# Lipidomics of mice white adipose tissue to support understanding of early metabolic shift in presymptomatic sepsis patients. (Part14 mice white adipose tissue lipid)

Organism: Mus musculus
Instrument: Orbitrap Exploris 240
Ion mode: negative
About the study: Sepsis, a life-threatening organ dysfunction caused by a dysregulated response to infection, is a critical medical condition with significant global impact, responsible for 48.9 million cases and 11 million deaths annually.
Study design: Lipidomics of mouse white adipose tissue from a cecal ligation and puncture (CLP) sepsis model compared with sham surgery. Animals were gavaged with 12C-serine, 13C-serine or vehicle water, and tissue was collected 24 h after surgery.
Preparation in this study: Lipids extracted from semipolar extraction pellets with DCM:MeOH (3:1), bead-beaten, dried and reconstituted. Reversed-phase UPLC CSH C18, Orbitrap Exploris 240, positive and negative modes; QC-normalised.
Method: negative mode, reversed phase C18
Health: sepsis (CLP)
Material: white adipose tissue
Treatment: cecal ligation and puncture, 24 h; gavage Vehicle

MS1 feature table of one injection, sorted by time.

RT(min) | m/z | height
13.46 | 752.559 | 2.4e5
13.46 | 217.866 | 1.8e5
13.46 | 229.874 | 1.4e5
13.46 | 755.568 | 1.4e5
13.47 | 995.260 | 6.1e5
13.47 | 888.678 | 4.0e5
13.47 | 768.354 | 2.4e5
13.47 | 1063.246 | 1.5e5
13.48 | 862.662 | 1.9e5
13.48 | 776.385 | 1.4e5
13.48 | 341.049 | 1.4e5
13.49 | 818.628 | 2.8e5
13.50 | 692.340 | 6.8e5
13.50 | 1151.188 | 4.7e5
13.50 | 1024.178 | 4.6e5
13.50 | 1234.200 | 2.6e5
13.50 | 1207.099 | 2.6e5
13.50 | 219.892 | 1.6e5
13.50 | 294.953 | 1.4e5
13.50 | 1056.091 | 1.4e5
13.50 | 371.900 | 1.3e5
13.51 | 1092.058 | 1.0e6
13.51 | 1090.059 | 7.8e5
13.51 | 894.156 | 7.7e5
13.51 | 1153.187 | 7.1e5
13.51 | 1152.189 | 5.7e5
13.51 | 624.557 | 5.1e5
13.51 | 1037.197 | 4.3e5
13.51 | 1057.091 | 2.7e5
13.51 | 1216.131 | 2.1e5
13.51 | 1036.186 | 2.1e5
13.51 | 807.103 | 1.9e5
13.51 | 1205.101 | 1.9e5
13.51 | 1182.202 | 1.6e5
13.51 | 897.153 | 1.6e5
13.51 | 1158.173 | 1.6e5
13.51 | 618.222 | 1.3e5
13.52 | 702.544 | 2.9e5
13.52 | 614.528 | 2.0e5
13.52 | 1125.175 | 1.9e5
13.52 | 1101.171 | 1.7e5
13.53 | 1268.226 | 1.8e5
13.53 | 303.939 | 1.3e5
13.54 | 1032.092 | 4.4e5
13.54 | 1030.098 | 2.9e5
13.54 | 205.840 | 2.4e5
13.54 | 1265.231 | 1.7e5
13.55 | 593.122 | 7.9e5
13.55 | 743.139 | 7.3e5
13.55 | 1040.122 | 7.1e5
13.55 | 833.189 | 3.2e5
13.55 | 1051.151 | 3.0e5
13.55 | 766.356 | 2.6e5
13.55 | 1050.150 | 2.3e5
13.55 | 746.137 | 2.1e5
13.55 | 781.593 | 1.7e5
13.55 | 461.115 | 1.3e5
13.57 | 1267.228 | 2.2e5
13.57 | 868.644 | 1.5e5
13.58 | 1109.120 | 4.4e5
13.58 | 786.518 | 2.7e5
13.58 | 950.165 | 2.0e5
13.58 | 926.504 | 2.0e5
13.58 | 439.888 | 1.3e5
13.59 | 758.570 | 5.8e5
13.59 | 1140.204 | 4.3e5
13.59 | 864.535 | 3.4e5
13.59 | 858.518 | 2.8e5
13.59 | 921.150 | 2.8e5
13.59 | 1159.165 | 1.8e5
13.59 | 949.163 | 1.7e5
13.60 | 893.155 | 9.9e5
13.60 | 754.575 | 5.3e5
13.60 | 1071.167 | 3.0e5
13.61 | 1252.147 | 6.9e5
13.62 | 987.632 | 9.6e5
13.62 | 993.649 | 9.3e5
13.62 | 203.074 | 7.7e5
13.62 | 1002.597 | 6.9e5
13.62 | 915.630 | 5.0e5
13.62 | 1055.620 | 4.7e5
13.62 | 201.071 | 4.0e5
13.62 | 227.496 | 1.8e5
13.63 | 1199.286 | 1.0e6
13.63 | 804.590 | 5.3e5
13.63 | 877.215 | 4.7e5
13.63 | 878.216 | 4.4e5
13.63 | 879.214 | 4.3e5
13.63 | 909.635 | 3.9e5
13.63 | 846.563 | 3.0e5
13.63 | 1061.637 | 2.8e5
13.63 | 1221.181 | 2.6e5
13.63 | 1303.169 | 2.1e5
13.63 | 1300.171 | 2.0e5
13.64 | 874.665 | 6.0e5
13.64 | 1322.191 | 4.1e5
13.64 | 942.647 | 3.9e5
13.64 | 1070.586 | 2.2e5
13.65 | 848.648 | 8.5e5
13.65 | 1270.215 | 2.6e5
13.65 | 1020.222 | 2.4e5
13.66 | 593.122 | 7.5e5
13.66 | 961.617 | 6.3e5
13.66 | 905.228 | 6.1e5
13.66 | 907.227 | 5.1e5
13.66 | 976.582 | 4.5e5
13.66 | 861.183 | 3.8e5
13.66 | 1151.190 | 1.6e5
13.67 | 967.634 | 8.8e5
13.67 | 821.630 | 8.7e5
13.67 | 1099.196 | 5.7e5
13.67 | 1097.201 | 4.6e5
13.67 | 889.617 | 4.3e5
13.67 | 983.612 | 2.8e5
13.67 | 1044.569 | 2.5e5
13.67 | 1152.190 | 2.3e5
13.67 | 947.634 | 1.8e5
13.67 | 937.111 | 1.7e5
13.68 | 657.512 | 7.5e5
13.68 | 729.473 | 4.1e5
13.68 | 1029.605 | 4.0e5
13.68 | 1035.621 | 2.8e5
13.68 | 1097.591 | 2.1e5
13.68 | 957.603 | 2.1e5
13.68 | 1233.200 | 2.1e5
13.68 | 609.557 | 1.8e5
13.68 | 748.398 | 1.6e5
13.68 | 1155.189 | 1.5e5
13.70 | 1228.219 | 3.5e5
13.70 | 738.370 | 3.2e5
13.70 | 728.340 | 2.7e5
13.70 | 725.499 | 2.4e5
13.70 | 731.578 | 2.2e5
13.71 | 860.638 | 6.8e5
13.71 | 493.242 | 1.8e5
13.71 | 1290.172 | 1.3e5
13.72 | 870.667 | 1.0e6
13.72 | 221.025 | 3.2e5
13.72 | 1367.151 | 2.7e5
13.72 | 938.655 | 1.8e5
13.73 | 1277.101 | 9.0e5
13.73 | 751.515 | 6.4e5
13.73 | 780.591 | 4.2e5
13.74 | 754.575 | 1.0e6
13.74 | 682.531 | 6.4e5
13.74 | 834.622 | 5.2e5
13.74 | 912.639 | 4.6e5
13.74 | 421.226 | 3.3e5
13.74 | 629.491 | 2.9e5
13.74 | 1099.272 | 2.2e5
13.74 | 822.563 | 1.9e5
13.74 | 371.065 | 1.7e5
13.74 | 1103.181 | 1.5e5
13.74 | 784.442 | 1.4e5
13.75 | 754.357 | 6.9e5
13.75 | 764.385 | 6.6e5
13.75 | 491.359 | 6.0e5
13.75 | 755.489 | 4.9e5
13.75 | 1206.062 | 4.5e5
13.75 | 774.413 | 3.8e5
13.75 | 1205.062 | 3.5e5
13.75 | 1009.131 | 2.9e5
13.75 | 1252.069 | 2.7e5
13.75 | 758.352 | 2.7e5
13.75 | 1295.111 | 2.4e5
13.75 | 239.949 | 2.4e5
13.75 | 239.903 | 1.8e5
13.75 | 1251.068 | 1.8e5
13.75 | 1084.148 | 1.7e5
13.75 | 769.623 | 1.4e5
13.75 | 750.517 | 1.3e5
13.76 | 1368.151 | 2.7e5
13.76 | 225.897 | 2.2e5
13.76 | 1087.218 | 1.9e5
13.77 | 1427.118 | 2.7e5
13.77 | 1189.230 | 1.9e5
13.77 | 343.994 | 1.6e5
13.77 | 1324.307 | 1.6e5
13.77 | 1086.219 | 1.6e5
13.77 | 862.675 | 1.5e5
13.77 | 508.876 | 1.5e5
13.77 | 1026.246 | 1.4e5
13.77 | 1085.218 | 1.3e5
13.77 | 362.940 | 1.3e5
13.78 | 943.203 | 4.5e5
13.78 | 521.082 | 4.2e5
13.78 | 941.204 | 3.6e5
13.78 | 1429.117 | 3.1e5
13.78 | 861.675 | 3.0e5
13.78 | 297.153 | 2.6e5
13.78 | 1339.067 | 2.3e5
13.78 | 205.988 | 1.7e5
13.78 | 365.884 | 1.3e5
13.79 | 968.225 | 2.6e5
13.79 | 861.184 | 2.6e5
13.79 | 715.573 | 2.4e5
13.79 | 810.458 | 2.3e5
13.79 | 288.936 | 2.2e5
13.79 | 1191.097 | 2.1e5
13.79 | 876.679 | 1.9e5
